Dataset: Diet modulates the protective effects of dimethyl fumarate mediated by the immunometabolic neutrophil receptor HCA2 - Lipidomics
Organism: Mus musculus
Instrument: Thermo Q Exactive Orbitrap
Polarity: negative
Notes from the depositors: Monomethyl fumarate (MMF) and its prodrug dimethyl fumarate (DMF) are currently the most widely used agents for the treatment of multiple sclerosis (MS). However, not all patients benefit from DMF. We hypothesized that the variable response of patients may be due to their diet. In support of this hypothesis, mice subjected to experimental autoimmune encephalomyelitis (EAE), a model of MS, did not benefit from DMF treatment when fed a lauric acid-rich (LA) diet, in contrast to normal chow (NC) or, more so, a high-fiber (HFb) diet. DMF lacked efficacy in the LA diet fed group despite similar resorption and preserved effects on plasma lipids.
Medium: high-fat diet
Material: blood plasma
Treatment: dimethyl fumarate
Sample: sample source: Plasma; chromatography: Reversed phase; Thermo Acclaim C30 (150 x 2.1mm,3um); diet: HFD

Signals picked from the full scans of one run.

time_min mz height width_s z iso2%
11.41 888.548 2.9e5 18 1 51
11.41 1776.159 2.8e5 21 1 76
11.41 1594.144 2.4e5 12 1 -
11.41 2673.708 1.7e5 16 1 -
11.41 2742.706 1.6e5 16 1 -
11.41 1770.147 1.6e5 16 - -
11.41 942.609 1.5e5 16 - -
11.41 1028.537 1.5e5 16 1 -
11.41 1742.132 1.5e5 16 1 -
11.41 915.571 1.3e5 18 - -
11.41 1766.177 1.2e5 16 1 -
11.41 1837.127 1.2e5 12 1 -
11.41 1480.886 9.1e4 15 1 -
11.41 1834.159 8.7e4 12 - -
11.46 876.538 5.0e5 15 - -
11.46 892.607 4.7e5 15 1 -
11.46 956.539 2.8e5 12 1 -
11.46 1956.122 2.7e5 12 1 58
11.46 980.586 2.1e5 15 1 -
11.46 872.563 1.8e5 12 1 -
11.46 1048.569 1.8e5 12 - -
11.46 1844.148 1.6e5 15 1 -
11.46 2025.111 1.6e5 12 - -
11.46 1662.127 1.5e5 12 - -
11.46 1010.595 1.3e5 16 - -
11.46 1051.541 1.2e5 12 - -
11.46 1116.561 1.2e5 12 - -
11.46 1096.525 1.0e5 12 - -
11.46 1810.114 1.0e5 12 1 -
11.46 1727.151 9.8e4 12 - -
11.46 1913.137 9.0e4 12 - -
11.46 982.544 8.8e4 12 - -
11.52 1170.531 5.7e5 15 1 -
11.52 990.570 3.4e5 15 1 -
11.52 1058.556 2.4e5 12 - -
11.52 405.190 1.3e5 55 - -
11.52 983.553 1.1e5 12 - -
11.52 829.580 9.4e4 75 - -
11.52 1026.533 9.4e4 19 - -
11.57 792.580 7.7e5 17 1 -
11.57 908.599 4.8e5 13 - -
11.57 780.593 3.7e5 17 - -
11.57 789.615 3.6e5 13 - -
11.57 936.593 1.7e5 12 - -
11.57 702.545 1.7e5 23 - -
11.57 1619.948 1.6e5 13 - -
11.57 808.585 1.1e5 16 - -
11.62 1802.176 5.6e5 17 1 -
11.62 1870.165 3.4e5 20 1 -
11.62 934.618 3.3e5 13 - -
11.62 806.610 1.9e5 14 - -
11.62 818.534 1.8e5 14 - -
11.62 1938.151 1.7e5 23 1 -
11.62 954.568 9.9e4 26 - -
11.67 1734.189 8.5e5 23 1 66
11.67 880.520 8.3e5 17 1 -
11.67 924.635 5.4e5 17 1 -
11.67 1920.174 4.8e5 17 1 66
11.67 962.611 4.6e5 20 1 -
11.67 2551.813 4.4e5 14 1 -
11.67 1646.133 4.3e5 14 1 71
11.67 1654.209 3.6e5 14 1 68
11.67 2502.797 3.4e5 11 1 95
11.67 897.596 3.1e5 23 - -
11.67 1676.222 2.8e5 17 1 -
11.67 2571.794 2.7e5 14 1 105
11.67 880.494 2.7e5 14 - -
11.67 2687.775 2.7e5 14 1 -
11.67 2639.776 2.6e5 14 1 71
11.67 886.583 2.4e5 26 1 -
11.67 1690.204 2.1e5 17 - -
11.67 1010.565 1.8e5 17 - -
11.67 2555.821 1.7e5 14 - -
11.67 1722.197 1.7e5 17 1 -
11.67 880.469 1.5e5 14 - -
11.67 2758.762 1.4e5 14 - -
11.67 1746.225 1.2e5 14 - -
11.67 2824.743 1.2e5 23 - -
11.67 2755.759 1.2e5 14 1 -
11.67 1653.231 1.1e5 20 - -
11.67 1991.171 1.0e5 14 - -
11.67 2705.758 9.5e4 14 - -
11.67 2801.754 9.2e4 20 - -
11.67 2588.770 9.0e4 14 - -
11.74 1472.883 7.3e5 14 1 39
11.74 870.580 6.8e5 20 1 45
11.74 913.581 5.5e5 14 - -
11.74 758.572 4.8e5 20 1 -
11.74 2527.811 3.8e5 14 1 -
11.74 2619.797 3.6e5 14 1 -
11.74 2595.794 3.4e5 14 1 -
11.74 2663.784 2.8e5 14 1 -
11.74 938.568 2.6e5 23 1 60
11.74 1630.203 1.7e5 17 1 -
11.74 2731.767 1.7e5 14 1 -
11.74 1030.600 1.5e5 23 1 -
11.74 2613.774 1.4e5 14 1 -
11.74 728.562 1.4e5 17 - -
11.74 1750.187 1.4e5 26 - -
11.74 1078.554 1.3e5 23 - -
11.74 932.602 7.5e4 14 - -
11.80 1828.189 7.8e5 20 1 74
11.80 1611.154 5.4e5 10 - -
11.80 1896.176 4.1e5 20 1 64
11.80 1804.185 3.6e5 29 1 -
11.80 994.589 3.1e5 20 - -
11.80 1586.153 2.5e5 17 1 60
11.80 1964.163 2.3e5 19 1 74
11.80 846.579 2.3e5 28 - -
11.80 900.633 2.2e5 19 1 -
11.80 1872.173 2.0e5 32 1 -
11.80 800.562 2.0e5 14 - -
11.80 1988.164 1.7e5 17 - -
11.80 1846.164 1.7e5 41 1 52
11.80 2707.760 1.6e5 14 1 82
11.80 1006.555 1.6e5 26 - -
11.80 1779.177 1.3e5 50 1 -
11.80 1683.189 1.3e5 14 - -
11.80 1712.186 1.3e5 35 - -
11.80 1914.150 1.2e5 35 1 -
11.80 1982.143 1.2e5 32 - -
11.80 1008.554 1.1e5 26 - -
11.80 1941.166 1.1e5 22 - -
11.80 1819.166 1.0e5 33 - -
11.80 2749.741 9.0e4 17 - -
11.80 2799.745 8.8e4 14 - -
11.80 2775.738 8.4e4 23 1 -
11.85 841.647 6.5e5 13 1 -
11.85 1152.559 5.5e5 32 1 -
11.85 1220.545 2.7e5 35 1 -
11.85 911.524 2.2e5 9 - -
11.85 978.508 1.7e5 12 1 -
11.85 1062.579 1.5e5 20 - -
11.85 1600.191 1.3e5 18 1 -
11.85 2057.153 1.3e5 20 1 -
11.85 2032.150 1.2e5 19 1 65
11.85 1675.209 9.7e4 13 - -
11.85 1470.872 8.7e4 15 - -
11.85 1650.210 8.6e4 12 - -
11.85 1886.163 7.9e4 32 - -
11.90 1626.207 2.0e5 35 1 47
11.90 853.581 1.9e5 22 - -
11.95 704.561 6.1e5 18 1 -
11.95 906.585 2.6e5 18 1 -
11.95 1602.204 2.5e5 21 1 59
11.95 878.554 2.0e5 15 - -
11.95 832.570 2.0e5 15 1 -
11.95 974.573 1.4e5 18 - -
11.95 1576.192 1.2e5 15 1 -
11.95 1288.535 1.2e5 36 1 -
11.95 900.552 1.2e5 15 - -
11.95 1645.193 1.2e5 24 - -
11.95 1713.171 1.0e5 12 - -
11.95 1042.559 9.4e4 18 - -
11.95 1356.521 8.0e4 19 - -
11.95 941.590 7.0e4 16 - -
11.95 1916.142 6.3e4 19 - -
12.00 1060.571 8.3e5 29 1 -
12.00 686.575 5.6e5 12 1 -
12.00 908.641 4.3e5 19 1 18
12.00 640.569 3.1e5 12 1 -
12.00 1671.211 2.0e5 28 - -
12.00 1806.186 1.9e5 32 1 45
12.00 1739.194 1.8e5 24 1 -
12.00 1874.171 1.2e5 26 1 -
12.00 892.646 1.2e5 15 - -
12.00 1940.160 1.2e5 35 - -
12.00 1942.154 1.1e5 19 1 -
12.00 1058.558 1.0e5 22 - -
12.00 780.567 9.8e4 13 1 -
12.00 968.541 9.5e4 15 - -
12.00 1680.224 9.3e4 11 1 102
12.00 915.570 9.0e4 19 - -
12.00 1009.578 8.6e4 19 - -
12.00 991.573 8.1e4 25 - -
12.00 804.614 7.9e4 13 - -
12.00 916.645 7.6e4 15 1 -
12.00 2010.139 7.5e4 11 1 -
12.00 976.630 5.5e4 23 - -
12.00 1122.542 5.1e4 12 - -
12.05 1466.876 8.2e5 16 1 37
12.05 752.562 7.8e5 13 1 15
12.05 936.598 7.2e5 19 1 25
12.05 858.585 6.8e5 16 1 -
12.05 926.573 5.3e5 19 1 -
12.05 1128.558 5.2e5 25 1 -
12.05 1004.585 4.3e5 16 1 -
12.05 994.557 3.9e5 22 1 19
12.05 808.587 3.7e5 16 1 -
12.05 1196.546 3.2e5 22 1 -
12.05 1264.533 1.9e5 22 1 -
12.05 815.633 1.3e5 13 - -
12.05 1332.520 1.3e5 19 1 -
12.05 1102.543 1.3e5 32 - -
12.05 1198.518 1.2e5 19 - -
12.05 982.554 1.2e5 22 - -
12.05 1748.212 1.1e5 11 1 -
12.05 1050.541 1.1e5 16 1 -
12.05 1534.864 1.0e5 10 1 -
12.05 1816.196 8.2e4 9 1 90
